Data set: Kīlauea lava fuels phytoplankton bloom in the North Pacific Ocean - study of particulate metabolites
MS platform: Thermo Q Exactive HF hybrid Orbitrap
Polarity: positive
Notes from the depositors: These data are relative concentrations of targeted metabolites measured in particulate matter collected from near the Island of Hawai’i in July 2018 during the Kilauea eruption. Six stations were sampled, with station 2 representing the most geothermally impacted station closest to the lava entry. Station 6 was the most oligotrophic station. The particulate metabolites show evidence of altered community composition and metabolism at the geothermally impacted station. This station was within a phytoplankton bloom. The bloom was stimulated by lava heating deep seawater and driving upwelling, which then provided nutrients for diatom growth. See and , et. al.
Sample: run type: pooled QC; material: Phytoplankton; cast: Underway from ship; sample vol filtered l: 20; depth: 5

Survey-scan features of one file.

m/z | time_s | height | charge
103.0508 | 36 | 5.3e6 | -
152.5096 | 36 | 5.3e6 | 2
130.9976 | 36 | 4.6e6 | -
288.9828 | 36 | 4.5e6 | 1
204.9949 | 36 | 4.1e6 | -
286.9497 | 36 | 3.6e6 | -
338.9294 | 36 | 2.0e6 | 2
156.0110 | 36 | 1.5e6 | -
104.0307 | 36 | 1.4e6 | -
131.9964 | 36 | 1.3e6 | -
139.9852 | 36 | 1.2e6 | -
188.0618 | 36 | 1.2e6 | -
311.9988 | 36 | 1.1e6 | -
181.0717 | 36 | 1.1e6 | -
327.2782 | 36 | 1.1e6 | -
438.9121 | 36 | 1.1e6 | -
102.5328 | 36 | 1.0e6 | -
104.0496 | 36 | 1.0e6 | -
102.5275 | 36 | 1.0e6 | -
341.4189 | 36 | 9.4e5 | -
163.0188 | 36 | 4.6e7 | 2
151.5108 | 36 | 2.2e7 | 1
164.0175 | 36 | 1.4e7 | -
183.5321 | 36 | 3.9e6 | -
111.0395 | 36 | 3.7e6 | -
160.5161 | 36 | 3.3e6 | -
155.5125 | 36 | 2.4e6 | -
313.9472 | 36 | 2.2e6 | 2
136.4836 | 36 | 2.1e6 | -
305.9584 | 36 | 2.1e6 | 2
197.0063 | 36 | 2.0e6 | -
436.9149 | 36 | 1.9e6 | -
129.9811 | 36 | 1.9e6 | -
99.5316 | 36 | 1.8e6 | -
306.9569 | 36 | 1.6e6 | -
377.4350 | 36 | 1.6e6 | 2
149.0082 | 36 | 1.6e6 | -
134.4991 | 36 | 1.5e6 | -
180.0128 | 36 | 1.5e6 | -
140.5032 | 36 | 1.4e6 | -
164.5177 | 36 | 1.3e6 | -
167.4883 | 36 | 1.3e6 | -
372.5830 | 36 | 1.3e6 | -
114.4977 | 36 | 1.1e6 | -
176.0258 | 36 | 1.1e6 | -
291.9604 | 36 | 1.1e6 | -
295.4620 | 36 | 1.0e6 | -
413.8987 | 36 | 1.0e6 | -
155.5140 | 36 | 9.7e5 | -
140.5337 | 36 | 9.3e5 | -
123.0405 | 37 | 4.5e8 | 1
94.0456 | 37 | 1.6e8 | 1
164.0669 | 37 | 6.2e7 | 1
141.0509 | 37 | 5.9e7 | 1
124.0414 | 37 | 5.8e7 | 1
95.0444 | 37 | 3.2e7 | -
155.0122 | 37 | 3.0e7 | -
97.9918 | 37 | 2.8e7 | -
150.4943 | 37 | 2.5e7 | -
142.5055 | 37 | 2.4e7 | -
94.5460 | 37 | 2.3e7 | -
90.5264 | 37 | 1.7e7 | -
171.0076 | 37 | 1.5e7 | -
139.0180 | 37 | 1.4e7 | -
94.5472 | 37 | 1.3e7 | -
142.0518 | 37 | 6.8e6 | 1
140.0028 | 37 | 5.2e6 | -
237.9833 | 37 | 4.9e6 | 2
225.4767 | 37 | 4.4e6 | 2
233.4655 | 37 | 3.8e6 | -
297.9515 | 37 | 2.8e6 | 2
305.9404 | 37 | 2.8e6 | 2
95.5460 | 37 | 2.6e6 | -
293.4339 | 37 | 2.2e6 | 2
331.9380 | 37 | 2.1e6 | 3
332.6038 | 37 | 2.0e6 | 3
162.5041 | 37 | 1.9e6 | -
221.9707 | 37 | 1.8e6 | -
431.9359 | 37 | 1.7e6 | 1
318.4649 | 37 | 1.7e6 | -
294.4637 | 37 | 1.6e6 | -
337.2638 | 37 | 1.6e6 | 3
271.9728 | 37 | 1.6e6 | -
326.4536 | 37 | 1.5e6 | -
111.5327 | 37 | 1.5e6 | -
225.4589 | 37 | 1.5e6 | -
386.4222 | 37 | 1.5e6 | 2
359.4111 | 37 | 1.4e6 | 2
185.4983 | 37 | 1.4e6 | 2
134.0006 | 37 | 1.4e6 | -
320.9196 | 37 | 1.3e6 | -
165.5082 | 37 | 1.3e6 | -
445.3925 | 37 | 1.3e6 | 2
447.9135 | 37 | 1.3e6 | -
299.4427 | 37 | 1.3e6 | -
183.0174 | 37 | 1.2e6 | -
265.4869 | 37 | 1.2e6 | -
378.4337 | 37 | 1.2e6 | -
318.9657 | 37 | 1.2e6 | -
211.4792 | 37 | 1.2e6 | -
372.8995 | 37 | 1.1e6 | -
393.4126 | 37 | 1.1e6 | -
424.8973 | 37 | 1.1e6 | -
235.4938 | 37 | 1.1e6 | -
294.9637 | 37 | 1.1e6 | -
377.9089 | 37 | 1.1e6 | -
314.9457 | 37 | 1.1e6 | -
284.4286 | 37 | 1.1e6 | -
426.8945 | 37 | 1.0e6 | -
437.9156 | 37 | 1.0e6 | -
112.9871 | 37 | 9.9e5 | -
368.3984 | 37 | 9.8e5 | -
346.9183 | 37 | 9.8e5 | -
161.5149 | 37 | 9.5e5 | -
154.0134 | 37 | 9.9e7 | 2
102.0343 | 37 | 5.9e7 | -
174.5268 | 37 | 5.7e7 | 2
162.0023 | 37 | 5.4e7 | -
182.5156 | 37 | 2.1e7 | -
175.5255 | 37 | 1.6e7 | -
236.9848 | 37 | 1.2e7 | 2
244.9736 | 37 | 9.5e6 | 2
163.0011 | 37 | 8.2e6 | -
138.9863 | 37 | 7.7e6 | -
169.9911 | 37 | 6.2e6 | -
143.5044 | 37 | 5.9e6 | -
133.5002 | 37 | 5.9e6 | -
304.9419 | 37 | 5.8e6 | 2
141.4890 | 37 | 5.6e6 | -
147.9916 | 37 | 5.3e6 | -
162.5026 | 37 | 5.2e6 | -
102.5360 | 37 | 5.0e6 | -
296.9532 | 37 | 3.9e6 | 2
224.4602 | 37 | 3.9e6 | 2
222.9873 | 37 | 3.8e6 | 2
158.4831 | 37 | 3.7e6 | -
317.4666 | 37 | 3.3e6 | 2
325.4553 | 37 | 3.2e6 | 2
234.4953 | 37 | 3.1e6 | 2
242.4841 | 37 | 3.0e6 | 2
122.5474 | 37 | 3.0e6 | -
245.9722 | 37 | 2.9e6 | -
151.4932 | 37 | 2.9e6 | -
230.9761 | 37 | 2.5e6 | 2
177.0162 | 37 | 2.5e6 | -
101.0534 | 37 | 2.4e6 | -
183.5143 | 37 | 2.3e6 | -
302.4525 | 37 | 2.2e6 | 2
195.0402 | 37 | 2.2e6 | -
116.0022 | 37 | 2.2e6 | -
250.4728 | 37 | 2.1e6 | -
146.9751 | 37 | 2.0e6 | -
290.9444 | 37 | 1.9e6 | 2
226.4753 | 37 | 1.8e6 | -
160.4984 | 37 | 1.8e6 | -
385.4238 | 37 | 1.7e6 | 2
183.0158 | 37 | 1.7e6 | -
337.9297 | 37 | 1.6e6 | 3
252.9623 | 37 | 1.6e6 | -
272.9697 | 37 | 1.5e6 | -
313.9291 | 37 | 1.5e6 | -
285.4452 | 37 | 1.5e6 | -
492.3623 | 37 | 1.4e6 | 2
223.9858 | 37 | 1.3e6 | -
307.4314 | 37 | 1.3e6 | -
216.4715 | 37 | 1.3e6 | -
292.9591 | 37 | 1.2e6 | -
243.4827 | 37 | 1.2e6 | -
185.0050 | 37 | 1.2e6 | -
333.4441 | 37 | 1.2e6 | -
303.4509 | 37 | 1.1e6 | -
242.9773 | 37 | 1.1e6 | -
457.8672 | 37 | 1.1e6 | -
408.9198 | 37 | 1.1e6 | -
291.9429 | 37 | 1.1e6 | -
491.3635 | 37 | 1.0e6 | 2
484.3738 | 37 | 1.0e6 | 2
418.2214 | 37 | 1.0e6 | -
503.8702 | 37 | 1.0e6 | 2
149.4779 | 37 | 9.9e5 | -
218.4515 | 37 | 9.9e5 | -
303.4689 | 37 | 9.7e5 | -
232.4490 | 37 | 9.7e5 | -
238.9818 | 37 | 9.5e5 | -
159.4996 | 37 | 1.4e7 | 2
152.0111 | 37 | 5.8e6 | 2
312.9308 | 37 | 3.7e6 | 2
127.4784 | 37 | 2.2e6 | -
172.0063 | 37 | 2.0e6 | -
311.4578 | 37 | 1.6e6 | 2
234.4641 | 37 | 1.2e6 | -
171.5078 | 37 | 1.2e6 | -
364.9105 | 37 | 1.1e6 | -
314.9770 | 37 | 1.1e6 | -
221.9575 | 37 | 1.1e6 | -
184.5308 | 37 | 1.1e6 | -
301.4229 | 37 | 9.7e5 | -
286.4436 | 37 | 9.5e5 | -
202.9973 | 38 | 5.3e7 | 1
244.0239 | 38 | 1.8e7 | 1
218.9749 | 38 | 1.3e7 | -
221.0079 | 38 | 1.3e7 | 1
203.9981 | 38 | 5.6e6 | 1
172.0241 | 38 | 4.8e6 | 2
260.0015 | 38 | 4.0e6 | -
179.9812 | 38 | 3.9e6 | -
197.9919 | 38 | 3.3e6 | -
195.9589 | 38 | 2.8e6 | -
322.9342 | 38 | 1.9e6 | -
257.4981 | 38 | 1.8e6 | -
245.9900 | 38 | 1.6e6 | -
373.9158 | 38 | 1.5e6 | -
168.5049 | 38 | 1.2e6 | -
173.0230 | 38 | 1.2e6 | -
446.3912 | 38 | 1.2e6 | -
190.5044 | 38 | 1.2e6 | -
338.9118 | 38 | 1.1e6 | -
234.4821 | 38 | 1.1e6 | -
178.9964 | 38 | 1.1e6 | -
294.4324 | 38 | 1.0e6 | -
367.3999 | 38 | 9.7e5 | -
238.9648 | 38 | 9.5e5 | -
229.9583 | 38 | 1.0e7 | -
142.9386 | 38 | 8.2e6 | -
368.9398 | 38 | 7.9e6 | 1
245.9358 | 38 | 4.2e6 | -
384.9174 | 38 | 3.4e6 | -
340.9447 | 38 | 1.7e6 | -
510.8594 | 38 | 1.7e6 | 1
363.9607 | 38 | 1.3e6 | -
213.9691 | 38 | 1.3e6 | -
230.9585 | 38 | 1.2e6 | -
231.9560 | 38 | 1.2e6 | -
299.9307 | 38 | 1.1e6 | -
316.9778 | 38 | 9.5e6 | 1
452.8926 | 38 | 1.8e6 | -
309.9393 | 38 | 1.6e6 | -
222.9197 | 38 | 1.2e6 | -
141.0064 | 38 | 4.1e7 | 1
182.0329 | 38 | 2.8e7 | 1
251.9400 | 38 | 4.3e6 | -
332.9552 | 38 | 4.0e6 | -
183.0338 | 38 | 3.6e6 | -
228.9241 | 38 | 3.6e6 | -
218.9925 | 38 | 3.6e6 | -
293.9616 | 38 | 2.7e6 | -
211.5040 | 38 | 2.6e6 | -
207.4845 | 38 | 2.5e6 | -
247.9559 | 38 | 1.7e6 | -
159.0170 | 39 | 2.6e7 | 1
117.9907 | 39 | 1.0e7 | 1
244.9581 | 39 | 8.9e6 | 1
164.9205 | 39 | 8.2e6 | -
254.9868 | 39 | 7.7e6 | -
136.0011 | 39 | 5.6e6 | 1
142.0073 | 39 | 4.6e6 | -
198.9650 | 39 | 3.2e6 | -
260.9356 | 39 | 2.8e6 | -
160.0178 | 39 | 2.8e6 | -
99.9803 | 39 | 2.7e6 | -
278.9009 | 39 | 2.6e6 | -
268.8720 | 39 | 2.3e6 | -
262.9327 | 39 | 2.3e6 | -
294.8849 | 39 | 1.7e6 | -
145.0012 | 39 | 1.6e6 | -
186.0277 | 39 | 1.5e6 | -
336.8594 | 39 | 1.5e6 | -
156.9840 | 39 | 1.3e6 | -
233.9666 | 39 | 1.3e6 | -
167.9673 | 39 | 1.2e6 | -
173.9160 | 39 | 1.1e6 | -
292.8877 | 39 | 1.1e6 | -
304.9137 | 39 | 1.0e6 | -
183.9448 | 39 | 1.0e6 | -
157.9385 | 39 | 2.6e6 | -
200.9621 | 39 | 2.2e6 | 1
176.8676 | 39 | 2.0e6 | -
159.9356 | 39 | 1.9e6 | -
175.9490 | 39 | 1.8e6 | -
217.8942 | 39 | 1.8e6 | -
177.9472 | 39 | 1.5e6 | -
348.7463 | 41 | 2.9e6 | 1
354.7375 | 41 | 2.6e6 | -
275.8528 | 41 | 2.2e6 | -
277.8499 | 41 | 1.3e6 | -
530.6109 | 41 | 1.2e6 | -
646.5279 | 41 | 1.0e6 | -
424.6797 | 41 | 9.8e5 | -
392.7168 | 41 | 9.8e5 | -
391.7184 | 41 | 9.7e5 | -
256.8206 | 41 | 3.5e7 | -
314.7791 | 41 | 2.2e7 | -
258.8177 | 41 | 1.7e7 | -
372.7378 | 41 | 1.6e7 | -
138.9064 | 41 | 1.4e7 | -
374.7349 | 41 | 1.4e7 | -
316.7763 | 41 | 1.4e7 | -
430.6966 | 41 | 1.3e7 | -
312.7821 | 41 | 1.3e7 | -
432.6936 | 41 | 1.3e7 | -
370.7408 | 41 | 8.9e6 | -
490.6523 | 41 | 8.8e6 | -
488.6553 | 41 | 8.0e6 | -
292.7847 | 41 | 7.2e6 | 1
434.6907 | 41 | 7.0e6 | -
350.7434 | 41 | 6.4e6 | 1
428.6995 | 41 | 5.9e6 | -
492.6494 | 41 | 5.9e6 | -
548.6111 | 41 | 5.8e6 | -
546.6140 | 41 | 5.1e6 | -
550.6082 | 41 | 4.8e6 | -
606.5697 | 41 | 4.7e6 | -
608.5667 | 41 | 4.3e6 | -
318.7734 | 41 | 4.3e6 | -
410.6991 | 41 | 4.2e6 | 1
234.8262 | 41 | 4.2e6 | -
272.7945 | 41 | 4.1e6 | -
290.7876 | 41 | 3.8e6 | 1
408.7020 | 41 | 3.8e6 | 1
260.8147 | 41 | 3.6e6 | -
526.6167 | 41 | 3.5e6 | 1
604.5726 | 41 | 3.3e6 | -
486.6582 | 41 | 3.1e6 | -
468.6579 | 41 | 3.0e6 | 1
330.7531 | 41 | 3.0e6 | -
270.7975 | 41 | 2.9e6 | -
388.7117 | 41 | 2.9e6 | -
232.8291 | 41 | 2.8e6 | 1
664.5281 | 41 | 2.7e6 | -
666.5251 | 41 | 2.6e6 | -
446.6706 | 41 | 2.6e6 | -
390.7088 | 41 | 2.6e6 | -
466.6608 | 41 | 2.5e6 | 1
782.4424 | 41 | 2.5e6 | -
448.6677 | 41 | 2.4e6 | -
610.5637 | 41 | 2.4e6 | -
524.6196 | 41 | 2.3e6 | 1
552.6052 | 41 | 2.2e6 | -
236.8233 | 41 | 2.2e6 | -
436.6878 | 41 | 2.1e6 | -
780.4456 | 41 | 2.0e6 | -
332.7502 | 41 | 2.0e6 | -
274.7916 | 41 | 2.0e6 | -
494.6464 | 41 | 2.0e6 | -
784.4393 | 41 | 1.9e6 | -
584.5751 | 41 | 1.8e6 | -
296.7790 | 41 | 1.8e6 | -
506.6270 | 41 | 1.8e6 | -
702.4894 | 41 | 1.8e6 | -
668.5220 | 41 | 1.8e6 | -
586.5723 | 41 | 1.8e6 | -
544.6170 | 41 | 1.7e6 | -
662.5311 | 41 | 1.7e6 | -
328.7561 | 41 | 1.6e6 | -
250.8037 | 41 | 1.6e6 | -
273.8556 | 41 | 1.6e6 | -
700.4924 | 41 | 1.6e6 | -
504.6297 | 41 | 1.6e6 | -
406.7049 | 41 | 1.5e6 | -
642.5340 | 41 | 1.5e6 | -
722.4866 | 41 | 1.5e6 | -
564.5859 | 41 | 1.5e6 | -
644.5309 | 41 | 1.4e6 | -
386.7146 | 41 | 1.4e6 | -
308.7624 | 41 | 1.4e6 | -
704.4865 | 41 | 1.4e6 | -
378.7290 | 41 | 1.3e6 | -
724.4836 | 41 | 1.3e6 | -
392.7059 | 41 | 1.3e6 | -
508.6240 | 41 | 1.3e6 | -
450.6648 | 41 | 1.2e6 | -
622.5443 | 41 | 1.2e6 | -
582.5781 | 41 | 1.2e6 | -
542.5927 | 41 | 1.2e6 | -
248.8067 | 41 | 1.1e6 | -
566.5828 | 41 | 1.1e6 | -
484.6350 | 41 | 1.1e6 | -
624.5411 | 41 | 1.0e6 | -
562.5889 | 41 | 1.0e6 | -
602.5756 | 41 | 1.0e6 | -
310.7599 | 41 | 1.0e6 | -
464.6638 | 41 | 1.0e6 | -
726.4808 | 41 | 1.0e6 | -
778.4485 | 41 | 9.7e5 | -
252.8368 | 41 | 9.6e5 | -
588.5692 | 41 | 9.6e5 | -
472.6521 | 41 | 9.6e5 | -
786.4361 | 41 | 9.6e5 | -
652.5626 | 41 | 9.4e5 | -
254.8235 | 41 | 2.8e7 | -
196.8650 | 41 | 1.6e7 | -
198.8621 | 41 | 1.6e7 | -
140.9034 | 41 | 9.8e6 | -
96.9222 | 41 | 7.5e6 | -
376.7320 | 41 | 6.0e6 | -
200.8591 | 41 | 4.8e6 | -
418.7308 | 41 | 2.5e6 | -
420.7279 | 41 | 2.4e6 | -
98.9192 | 41 | 2.4e6 | -
478.6867 | 41 | 1.8e6 | -
